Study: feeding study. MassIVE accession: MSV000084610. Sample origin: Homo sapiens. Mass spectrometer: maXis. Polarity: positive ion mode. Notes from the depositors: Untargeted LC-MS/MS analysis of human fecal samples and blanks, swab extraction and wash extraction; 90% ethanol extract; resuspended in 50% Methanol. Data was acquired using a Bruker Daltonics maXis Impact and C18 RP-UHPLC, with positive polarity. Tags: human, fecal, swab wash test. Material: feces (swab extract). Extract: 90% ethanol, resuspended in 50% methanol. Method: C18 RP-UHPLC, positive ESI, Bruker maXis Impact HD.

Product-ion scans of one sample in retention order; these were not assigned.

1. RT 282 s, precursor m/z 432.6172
peak_mz  height
413.1922  0.036
299.2451  0.032
287.1570  0.032
221.1469  0.037
180.1108  0.075
179.1130  0.032
177.1213  0.191
165.0971  0.049
153.0963  0.033
151.0369  0.033
146.1024  0.042
145.1092  0.038
144.0827  0.042
134.0968  0.037
133.0927  0.828
131.0872  0.038
125.0119  0.038
124.0857  0.264
115.0811  0.052
113.0678  0.035
110.0761  0.036
107.0748  0.041
102.0721  0.306
90.0667  0.051
89.0638  1.000
87.0469  0.144
80.0594  0.190
73.0322  0.444

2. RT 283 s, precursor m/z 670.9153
peak_mz  height
670.9062  0.519
265.1767  0.021
221.1487  0.077
199.1344  0.038
178.1230  0.037
177.1202  0.404
175.1042  0.049
168.1145  0.025
166.0975  0.038
159.1078  0.021
155.1063  0.128
146.1003  0.104
144.0833  0.049
134.0951  0.068
133.0919  1.000
131.0759  0.061
124.0864  0.214
117.0960  0.045
113.0653  0.021
111.0783  0.034
102.0724  0.247
90.0670  0.029
89.0639  0.591
87.0481  0.107
80.0584  0.080
73.0321  0.063

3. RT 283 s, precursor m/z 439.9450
peak_mz  height
438.3189  0.183
438.2594  0.088
438.1271  0.084
437.2552  0.161
437.1243  0.350
421.3281  0.104
392.3077  0.131
228.1126  0.086
223.0729  0.102
206.0479  0.163
198.0587  0.213
197.0458  0.087
196.0614  0.496
177.1215  0.398
156.0826  0.087
153.0342  0.211
151.0366  0.521
146.1017  0.107
144.0840  0.127
133.0919  0.803
124.0855  0.267
110.0754  0.116
102.0725  0.246
97.0683  0.103
89.0639  1.000
87.0482  0.171
80.0578  0.137
73.0325  0.177

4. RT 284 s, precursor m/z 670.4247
peak_mz  height
667.3891  0.022
221.1455  0.052
199.1309  0.022
188.1092  0.022
178.1207  0.038
177.1173  0.352
175.1018  0.046
168.1113  0.027
166.0957  0.049
155.1035  0.140
146.0976  0.109
144.0809  0.049
134.0923  0.054
133.0898  1.000
131.0737  0.061
124.0845  0.226
117.0941  0.039
115.0783  0.020
113.0631  0.036
111.0766  0.030
102.0708  0.238
90.0666  0.028
89.0626  0.663
87.0472  0.124
80.0572  0.101
73.0670  0.024
73.0305  0.077

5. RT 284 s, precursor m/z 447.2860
peak_mz  height
406.3174  0.042
405.3024  0.048
404.3031  0.379
221.1447  0.034
203.0790  0.031
177.1174  0.228
165.0960  0.029
159.1057  0.025
156.0814  0.207
155.1034  0.034
150.0647  0.028
146.0981  0.061
134.0924  0.065
133.0900  0.894
131.0725  0.046
124.0841  0.253
117.0953  0.035
113.0624  0.034
112.0897  0.032
111.0760  0.047
110.0749  0.347
102.0709  0.283
95.0624  0.037
90.0653  0.060
89.0626  1.000
87.0465  0.148
80.0569  0.194
73.0310  0.418

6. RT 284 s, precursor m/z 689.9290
peak_mz  height
265.1718  0.022
221.1447  0.099
199.1312  0.032
188.1085  0.034
178.1213  0.033
177.1174  0.398
175.1017  0.049
168.1121  0.026
166.0949  0.082
155.1039  0.111
146.0981  0.089
144.0812  0.091
134.0936  0.050
133.0899  1.000
131.0745  0.069
124.0841  0.188
117.0948  0.038
113.0635  0.021
111.0764  0.031
102.0707  0.198
90.0656  0.021
89.0627  0.568
87.0470  0.089
80.0572  0.051
73.0315  0.043

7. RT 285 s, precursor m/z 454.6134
peak_mz  height
452.3176  0.234
451.3157  0.082
437.2442  0.070
406.3008  0.055
393.2212  0.092
349.1971  0.060
221.1429  0.063
180.1062  0.148
178.1205  0.052
177.1175  0.426
166.0934  0.049
156.0785  0.075
155.1070  0.052
147.1228  0.051
146.0979  0.078
134.0933  0.049
133.0901  1.000
131.0725  0.061
125.0096  0.089
124.0840  0.192
113.0650  0.055
111.0789  0.055
110.0749  0.121
102.0709  0.282
89.0627  0.823
87.0467  0.153
80.0563  0.165
73.0304  0.242

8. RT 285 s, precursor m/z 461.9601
peak_mz  height
299.1455  0.039
277.2240  0.068
221.1434  0.033
177.1164  0.232
159.1077  0.023
155.1029  0.033
148.0644  0.126
146.0980  0.050
134.0934  0.061
133.0896  0.754
131.0748  0.034
131.0568  0.021
130.0536  0.266
124.0840  0.210
117.0948  0.037
115.0787  0.032
113.0617  0.023
111.0761  0.035
102.0701  0.306
90.0656  0.074
89.0623  1.000
87.0465  0.185
84.0468  0.097
80.0568  0.169
74.0341  0.023
73.0307  0.366
71.0522  0.022
58.0455  0.025

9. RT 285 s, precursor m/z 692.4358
peak_mz  height
689.8998  0.038
689.3948  0.027
221.1451  0.075
219.1284  0.027
199.1300  0.038
188.1089  0.046
178.1208  0.038
177.1171  0.398
175.1009  0.063
168.1123  0.024
166.0936  0.042
159.1053  0.023
155.1030  0.149
146.0974  0.110
144.0809  0.072
134.0929  0.086
133.0894  1.000
131.0744  0.058
124.0837  0.252
117.0948  0.035
113.0635  0.027
111.0766  0.037
102.0703  0.227
90.0653  0.027
89.0625  0.640
87.0463  0.107
80.0572  0.087
73.0311  0.044

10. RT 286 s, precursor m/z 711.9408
peak_mz  height
309.1987  0.025
265.1720  0.035
232.1358  0.025
221.1443  0.133
219.1278  0.020
210.1222  0.033
199.1302  0.040
188.1083  0.064
178.1201  0.043
177.1171  0.489
175.1005  0.059
168.1114  0.028
166.0942  0.130
155.1032  0.124
146.0979  0.081
144.0809  0.159
134.0922  0.050
133.0894  1.000
131.0739  0.060
124.0841  0.174
117.0941  0.042
113.0629  0.023
102.0703  0.144
89.0624  0.542
87.0462  0.088
80.0573  0.042
73.0309  0.038

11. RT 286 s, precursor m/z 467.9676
peak_mz  height
466.2467  0.260
437.2469  0.096
406.2211  0.048
393.2201  0.091
349.1906  0.043
346.1559  0.138
345.1533  0.901
300.1500  0.075
299.1465  0.369
221.1411  0.043
177.1162  0.411
175.1002  0.038
166.0938  0.047
146.0965  0.058
144.0796  0.057
134.0927  0.049
133.0894  0.942
131.0733  0.061
124.0836  0.198
113.0634  0.059
111.0772  0.063
110.0742  0.054
102.0705  0.305
90.0654  0.044
89.0625  1.000
87.0465  0.111
80.0569  0.145
73.0309  0.193

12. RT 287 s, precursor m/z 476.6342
peak_mz  height
221.1424  0.030
178.1189  0.025
177.1158  0.239
175.1009  0.024
159.1043  0.027
155.1031  0.048
146.0969  0.077
134.0922  0.056
133.0890  0.878
131.0740  0.050
124.0834  0.203
115.0776  0.027
111.0755  0.046
102.0699  0.320
90.0654  0.041
89.0620  1.000
87.0463  0.175
80.0568  0.169
73.0670  0.022
73.0304  0.366
58.0453  0.021

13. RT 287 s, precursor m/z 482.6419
peak_mz  height
437.2469  0.078
393.2187  0.078
375.2085  0.026
349.1916  0.065
319.2333  0.039
305.1641  0.028
221.1437  0.082
177.1162  0.445
175.0992  0.031
166.0945  0.038
159.1050  0.027
155.1027  0.063
146.0966  0.116
144.0798  0.084
134.0925  0.061
133.0889  1.000
131.0732  0.058
124.0834  0.225
117.0936  0.040
115.0780  0.025
111.0757  0.029
102.0700  0.285
90.0657  0.055
89.0618  0.864
87.0464  0.143
80.0567  0.143
73.0304  0.206

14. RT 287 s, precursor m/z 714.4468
peak_mz  height
711.9097  0.024
711.3989  0.031
265.1696  0.025
221.1431  0.097
199.1299  0.041
188.1068  0.045
178.1200  0.024
177.1157  0.385
175.1010  0.034
166.0937  0.052
159.1048  0.023
155.1023  0.112
146.0966  0.111
144.0799  0.103
134.0922  0.051
133.0891  1.000
131.0734  0.077
124.0836  0.203
117.0930  0.032
113.0614  0.027
111.0746  0.031
102.0698  0.226
90.0659  0.035
89.0619  0.619
87.0464  0.076
80.0568  0.065
73.0303  0.058

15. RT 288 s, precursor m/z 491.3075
peak_mz  height
221.1420  0.029
178.1187  0.027
177.1151  0.271
175.0998  0.028
155.1018  0.047
146.0965  0.059
144.0797  0.023
134.0910  0.063
133.0883  0.970
131.0726  0.048
124.0829  0.242
117.0927  0.036
115.0781  0.025
113.0625  0.027
111.0752  0.045
102.0695  0.347
90.0658  0.047
89.0615  1.000
87.0457  0.192
80.0562  0.204
73.0300  0.356

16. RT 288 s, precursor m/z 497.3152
peak_mz  height
481.2705  0.078
437.2415  0.053
393.2163  0.062
375.2057  0.024
349.1885  0.051
305.1635  0.033
221.1423  0.067
178.1189  0.044
177.1153  0.396
175.0990  0.025
168.1099  0.025
166.0914  0.038
155.1015  0.064
146.0965  0.116
144.0793  0.071
134.0917  0.061
133.0882  1.000
131.0727  0.054
124.0831  0.237
117.0932  0.033
115.0779  0.023
111.0749  0.033
102.0695  0.267
90.0654  0.037
89.0616  0.831
87.0459  0.137
80.0561  0.130
73.0299  0.224

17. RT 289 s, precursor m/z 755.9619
peak_mz  height
745.4285  0.023
309.1964  0.031
283.1807  0.022
265.1692  0.048
232.1333  0.032
221.1419  0.158
210.1197  0.053
199.1283  0.047
188.1066  0.112
178.1180  0.046
177.1151  0.576
175.0995  0.063
168.1102  0.031
166.0931  0.168
155.1016  0.120
146.0965  0.067
144.0792  0.193
134.0912  0.054
133.0881  1.000
131.0720  0.081
124.0829  0.121
117.0938  0.044
102.0694  0.110
90.0645  0.030
89.0615  0.497
87.0454  0.089
80.0565  0.023
73.0304  0.022

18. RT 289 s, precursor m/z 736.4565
peak_mz  height
733.9252  0.023
733.4167  0.040
343.1752  0.027
250.1126  0.048
221.1434  0.095
210.1210  0.026
199.1288  0.043
188.1057  0.034
178.1200  0.034
177.1149  0.452
175.0986  0.048
168.1100  0.033
166.0923  0.062
155.1018  0.111
146.0961  0.100
144.0790  0.089
134.0910  0.049
133.0883  1.000
131.0728  0.083
124.0824  0.175
117.0942  0.053
113.0620  0.031
102.0691  0.152
90.0646  0.043
89.0615  0.455
87.0459  0.094
80.0557  0.055
73.0298  0.022

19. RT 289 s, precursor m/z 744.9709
peak_mz  height
743.4141  0.056
309.1991  0.025
283.1815  0.026
265.1681  0.060
221.1427  0.170
210.1187  0.039
199.1294  0.056
188.1057  0.078
178.1186  0.044
177.1156  0.536
175.0991  0.056
168.1086  0.022
166.0935  0.118
155.1022  0.085
146.0957  0.040
144.0792  0.138
134.0926  0.052
133.0883  1.000
131.0718  0.081
124.0840  0.114
117.0937  0.028
113.0621  0.030
111.0757  0.023
102.0689  0.086
90.0638  0.033
89.0618  0.528
87.0454  0.085
80.0552  0.021

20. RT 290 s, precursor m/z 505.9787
peak_mz  height
221.1405  0.034
178.1161  0.026
177.1135  0.292
175.0986  0.020
159.1027  0.026
155.1006  0.046
146.0952  0.080
144.0773  0.023
134.0905  0.062
133.0870  0.939
131.0715  0.054
124.0816  0.237
117.0918  0.034
115.0761  0.032
113.0610  0.024
111.0741  0.047
102.0686  0.381
90.0639  0.056
89.0609  1.000
87.0453  0.176
80.0556  0.200
73.0295  0.293

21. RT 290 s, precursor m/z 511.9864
peak_mz  height
481.2663  0.060
437.2404  0.066
393.2138  0.068
375.2033  0.025
349.1857  0.053
221.1405  0.093
178.1168  0.048
177.1138  0.455
175.0975  0.038
168.1079  0.031
166.0919  0.052
155.1008  0.051
146.0951  0.117
144.0782  0.105
134.0910  0.059
133.0872  1.000
131.0707  0.053
124.0817  0.237
111.0739  0.026
102.0686  0.293
90.0643  0.038
89.0609  0.784
87.0451  0.128
80.0556  0.127
73.0296  0.163

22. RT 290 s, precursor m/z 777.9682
peak_mz  height
309.1935  0.033
299.1416  0.025
265.1675  0.044
243.1549  0.025
232.1319  0.043
221.1404  0.173
210.1183  0.053
199.1268  0.054
188.1046  0.091
178.1171  0.046
177.1140  0.558
175.0989  0.064
168.1080  0.030
166.0919  0.168
155.1003  0.095
146.0951  0.095
144.0781  0.219
134.0905  0.070
133.0870  1.000
131.0714  0.076
124.0822  0.112
117.0924  0.043
113.0612  0.027
102.0686  0.095
90.0643  0.025
89.0607  0.513
87.0451  0.089
80.0551  0.030

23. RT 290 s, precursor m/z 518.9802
peak_mz  height
221.1401  0.046
178.1176  0.031
177.1137  0.356
175.0985  0.027
166.0912  0.024
159.1032  0.027
155.1003  0.082
146.0950  0.104
144.0779  0.045
134.0904  0.070
133.0871  1.000
131.0713  0.050
124.0818  0.292
117.0913  0.037
115.0768  0.025
111.0743  0.044
102.0686  0.353
90.0642  0.049
89.0607  0.765
87.0451  0.133
80.0554  0.151
73.0296  0.214

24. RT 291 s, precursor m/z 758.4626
peak_mz  height
755.9330  0.038
755.4223  0.038
639.2528  0.049
638.2411  0.041
265.1667  0.029
221.1402  0.086
210.1190  0.026
199.1285  0.029
188.1053  0.064
178.1167  0.028
177.1136  0.448
175.0983  0.059
166.0914  0.103
155.1003  0.104
146.0952  0.104
144.0787  0.134
134.0909  0.080
133.0871  1.000
131.0720  0.086
124.0816  0.155
117.0923  0.045
115.0767  0.037
102.0684  0.182
90.0649  0.029
89.0610  0.434
87.0456  0.113
80.0553  0.037
73.0292  0.035

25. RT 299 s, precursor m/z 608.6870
peak_mz  height
303.1622  0.031
221.1328  0.054
199.1205  0.020
180.0978  0.098
178.1109  0.033
177.1079  0.362
175.0919  0.034
168.1027  0.027
166.0862  0.029
159.0975  0.022
155.0951  0.112
146.0903  0.118
144.0733  0.037
134.0860  0.056
133.0827  1.000
131.0673  0.051
124.0777  0.308
117.0885  0.049
115.0722  0.023
113.0572  0.028
111.0702  0.035
102.0653  0.336
90.0611  0.033
89.0579  0.705
87.0424  0.139
80.0530  0.143
73.0270  0.151

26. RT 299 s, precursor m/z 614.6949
peak_mz  height
569.2999  0.037
525.2739  0.036
481.2500  0.047
437.2245  0.040
393.2000  0.051
349.1759  0.035
221.1331  0.113
199.1208  0.030
188.0985  0.039
178.1115  0.041
177.1076  0.481
175.0924  0.042
168.1028  0.052
166.0855  0.107
155.0952  0.088
146.0904  0.134
144.0734  0.176
134.0858  0.065
133.0826  1.000
131.0668  0.058
124.0777  0.257
117.0884  0.045
102.0652  0.250
90.0614  0.027
89.0578  0.641
87.0423  0.102
80.0529  0.093
73.0271  0.081

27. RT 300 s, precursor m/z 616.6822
peak_mz  height
614.3234  0.034
613.3243  0.039
525.2753  0.033
481.2524  0.033
437.2260  0.033
393.2006  0.042
349.1738  0.031
221.1330  0.113
199.1207  0.031
188.0985  0.043
178.1108  0.043
177.1078  0.476
175.0913  0.040
168.1035  0.034
166.0863  0.097
155.0950  0.098
146.0905  0.134
144.0734  0.141
134.0854  0.061
133.0826  1.000
131.0670  0.055
124.0777  0.260
117.0878  0.037
102.0652  0.238
89.0579  0.619
87.0421  0.110
80.0532  0.100
73.0271  0.086

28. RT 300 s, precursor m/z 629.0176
peak_mz  height
569.3006  0.030
525.2742  0.031
481.2504  0.043
437.2249  0.036
393.2000  0.043
265.1583  0.034
221.1329  0.134
210.1110  0.029
188.0986  0.049
178.1112  0.038
177.1078  0.512
175.0925  0.048
168.1030  0.044
166.0859  0.105
155.0953  0.118
146.0902  0.127
144.0734  0.167
134.0860  0.059
133.0828  1.000
131.0672  0.064
124.0777  0.248
117.0881  0.037
102.0652  0.222
90.0612  0.031
89.0577  0.595
87.0422  0.099
80.0529  0.077
73.0271  0.069

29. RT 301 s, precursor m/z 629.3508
peak_mz  height
613.3069  0.034
569.2823  0.035
525.2600  0.039
481.2342  0.044
437.2112  0.047
393.1902  0.036
349.1639  0.033
221.1263  0.131
188.0928  0.046
178.1057  0.041
177.1023  0.490
175.0869  0.044
168.0972  0.047
166.0808  0.100
155.0907  0.112
146.0858  0.136
144.0691  0.170
134.0820  0.064
133.0786  1.000
131.0630  0.065
124.0736  0.272
117.0844  0.052
102.0622  0.242
90.0586  0.035
89.0551  0.748
87.0396  0.126
80.0505  0.105
73.0249  0.102

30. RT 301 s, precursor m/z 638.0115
peak_mz  height
265.1492  0.022
221.1261  0.086
199.1143  0.027
188.0929  0.030
178.1057  0.037
177.1024  0.410
175.0864  0.047
168.0979  0.033
166.0807  0.053
159.0927  0.024
155.0906  0.139
146.0855  0.144
144.0690  0.069
134.0819  0.066
133.0786  1.000
131.0630  0.062
124.0738  0.302
117.0845  0.040
115.0690  0.022
113.0536  0.030
111.0668  0.034
102.0621  0.280
90.0585  0.031
89.0551  0.573
87.0395  0.111
80.0504  0.104
73.0247  0.097
